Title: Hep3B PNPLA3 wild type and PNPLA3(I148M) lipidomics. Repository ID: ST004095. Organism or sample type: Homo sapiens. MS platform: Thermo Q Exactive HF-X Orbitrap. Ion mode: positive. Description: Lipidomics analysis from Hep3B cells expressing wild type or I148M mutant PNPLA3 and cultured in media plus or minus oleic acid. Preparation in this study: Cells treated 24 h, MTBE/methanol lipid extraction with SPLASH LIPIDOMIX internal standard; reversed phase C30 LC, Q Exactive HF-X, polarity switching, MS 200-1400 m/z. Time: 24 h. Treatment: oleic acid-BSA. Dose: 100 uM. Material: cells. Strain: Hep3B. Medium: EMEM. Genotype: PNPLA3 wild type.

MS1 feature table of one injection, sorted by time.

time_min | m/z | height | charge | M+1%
21.09 | 951.7763 | 6.7e6 | 1 | 95
21.09 | 972.8940 | 6.0e6 | 1 | 63
21.09 | 1867.6611 | 3.9e6 | 1 | 107
21.09 | 1894.6842 | 3.6e6 | - | -
21.11 | 922.5939 | 6.7e6 | - | -
21.11 | 939.2120 | 6.5e6 | - | -
21.11 | 923.5851 | 4.2e6 | - | -
21.11 | 940.2280 | 3.9e6 | 1 | 37
21.11 | 913.8187 | 2.8e6 | 1 | 61
21.12 | 204.8471 | 6.9e6 | - | -
21.12 | 205.0701 | 6.5e6 | - | -
21.12 | 204.9648 | 4.7e6 | - | -
21.12 | 232.7071 | 4.3e6 | - | -
21.12 | 971.8767 | 4.3e6 | - | -
21.12 | 232.7144 | 4.3e6 | - | -
21.12 | 205.0760 | 3.7e6 | - | -
21.12 | 232.9647 | 2.7e6 | - | -
21.12 | 232.9581 | 2.6e6 | - | -
21.12 | 232.8356 | 1.5e6 | - | -
21.14 | 1823.6099 | 3.5e6 | 1 | 104
21.15 | 202.0681 | 6.6e6 | - | -
21.15 | 201.9566 | 5.2e6 | - | -
21.15 | 202.1796 | 4.6e6 | - | -
21.15 | 202.0740 | 4.2e6 | - | -
21.15 | 202.1852 | 2.1e6 | - | -
21.17 | 896.9221 | 6.6e6 | - | -
21.17 | 912.8458 | 6.2e6 | - | -
21.17 | 913.8633 | 3.8e6 | - | -
21.17 | 887.8030 | 3.7e6 | - | -
21.17 | 929.8350 | 3.1e6 | - | -
21.17 | 226.4545 | 2.6e6 | - | -
21.17 | 658.5087 | 1.9e6 | - | -
21.18 | 960.8591 | 6.0e6 | 1 | 62
21.18 | 214.4527 | 5.4e6 | - | -
21.18 | 226.2035 | 3.9e6 | - | -
21.18 | 226.2101 | 3.4e6 | - | -
21.18 | 226.4607 | 2.5e6 | - | -
21.20 | 214.4495 | 6.1e6 | - | -
21.20 | 1798.5923 | 2.5e6 | - | -
21.21 | 1771.5707 | 5.1e6 | 1 | 54
